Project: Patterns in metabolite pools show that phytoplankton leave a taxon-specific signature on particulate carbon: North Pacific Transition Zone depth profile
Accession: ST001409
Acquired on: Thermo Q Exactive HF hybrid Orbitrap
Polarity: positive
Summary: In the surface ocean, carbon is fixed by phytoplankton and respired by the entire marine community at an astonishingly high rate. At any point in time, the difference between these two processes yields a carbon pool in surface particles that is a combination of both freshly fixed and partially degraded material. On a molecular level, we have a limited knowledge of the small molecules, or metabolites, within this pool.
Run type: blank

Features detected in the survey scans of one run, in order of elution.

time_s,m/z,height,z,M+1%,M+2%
308,115.051,5.5e4,-,-,-
308,195.113,5.4e4,-,-,-
308,218.048,5.0e4,-,-,-
308,208.108,4.0e4,-,-,-
308,288.145,3.9e4,-,-,-
308,177.077,3.6e4,-,-,-
308,274.274,3.6e4,-,-,-
309,456.156,4.9e4,-,-,-
309,158.081,4.7e4,-,-,-
309,336.326,4.1e4,-,-,-
309,342.218,3.6e4,-,-,-
309,210.124,3.6e4,-,-,-
309,173.092,3.1e4,-,-,-
310,226.108,4.0e4,-,-,-
310,197.081,3.6e4,-,-,-
311,164.093,4.1e4,-,-,-
311,275.937,3.3e4,-,-,-
313,154.086,3.2e4,-,-,-
313,150.091,3.1e4,-,-,-
314,272.970,7.5e4,-,-,-
317,185.165,4.5e4,-,-,-
318,323.175,4.7e4,-,-,-
318,256.264,3.7e4,-,-,-
318,184.108,3.7e4,-,-,-
318,411.780,3.5e4,-,-,-
319,156.102,5.6e4,-,-,-
319,323.851,3.2e4,-,-,-
320,151.087,1.4e5,-,-,-
320,166.073,1.1e5,-,-,-
320,279.159,5.8e4,-,-,-
320,285.030,5.2e4,-,-,-
320,117.103,4.9e4,-,-,-
320,220.119,4.8e4,-,-,-
320,114.055,4.8e4,-,-,-
320,283.166,3.9e4,-,-,-
320,106.066,3.7e4,-,-,-
320,136.076,3.3e4,-,-,-
321,170.048,9.3e4,-,-,-
321,387.123,7.1e4,-,-,-
321,177.077,4.1e4,-,-,-
321,332.186,4.1e4,-,-,-
321,280.121,3.9e4,-,-,-
321,161.082,3.5e4,-,-,-
322,415.777,5.1e4,-,-,-
322,107.050,4.9e4,-,-,-
322,189.002,3.7e4,-,-,-
322,261.160,3.6e4,-,-,-
322,197.129,3.6e4,-,-,-
322,198.113,3.6e4,-,-,-
323,155.057,1.7e5,-,-,-
323,274.274,4.5e4,-,-,-
323,382.201,4.5e4,-,-,-
323,356.938,4.4e4,-,-,-
324,137.071,8.3e4,-,-,-
324,196.145,4.8e4,-,-,-
324,257.117,4.3e4,-,-,-
324,214.127,4.3e4,-,-,-
324,302.139,3.7e4,-,-,-
324,133.076,4.2e4,-,-,-
324,353.353,3.8e4,-,-,-
324,217.102,3.7e4,-,-,-
324,249.185,3.7e4,-,-,-
325,365.141,1.6e5,-,-,-
325,384.221,9.2e4,-,-,-
325,242.223,6.0e4,-,-,-
325,128.107,5.5e4,-,-,-
325,161.096,4.3e4,-,-,-
325,149.060,4.0e4,-,-,-
325,115.095,3.9e4,-,-,-
325,155.053,3.6e4,-,-,-
325,146.082,3.1e4,-,-,-
326,357.099,1.8e5,-,-,-
326,156.049,1.7e5,-,-,-
326,165.102,1.1e5,-,-,-
326,401.248,1.1e5,-,-,-
326,176.035,9.0e4,-,-,-
326,319.055,7.5e4,-,-,-
326,278.212,7.5e4,-,-,-
326,199.181,7.5e4,-,-,-
326,171.080,7.3e4,-,-,-
326,487.654,5.8e4,-,-,-
326,328.202,5.8e4,-,-,-
326,175.087,5.7e4,-,-,-
326,262.144,5.3e4,-,-,-
326,181.015,4.5e4,-,-,-
326,142.123,4.4e4,-,-,-
326,193.144,4.2e4,-,-,-
326,141.063,3.8e4,-,-,-
326,158.097,3.5e4,-,-,-
326,226.180,3.4e4,-,-,-
326,275.937,3.4e4,-,-,-
326,111.075,3.4e4,-,-,-
327,455.239,5.7e4,-,-,-
327,331.202,5.1e4,-,-,-
327,313.143,4.7e4,-,-,-
327,416.987,3.6e4,-,-,-
327,234.134,3.6e4,-,-,-
327,140.071,3.6e4,-,-,-
327,400.973,3.3e4,-,-,-
327,106.066,3.2e4,-,-,-
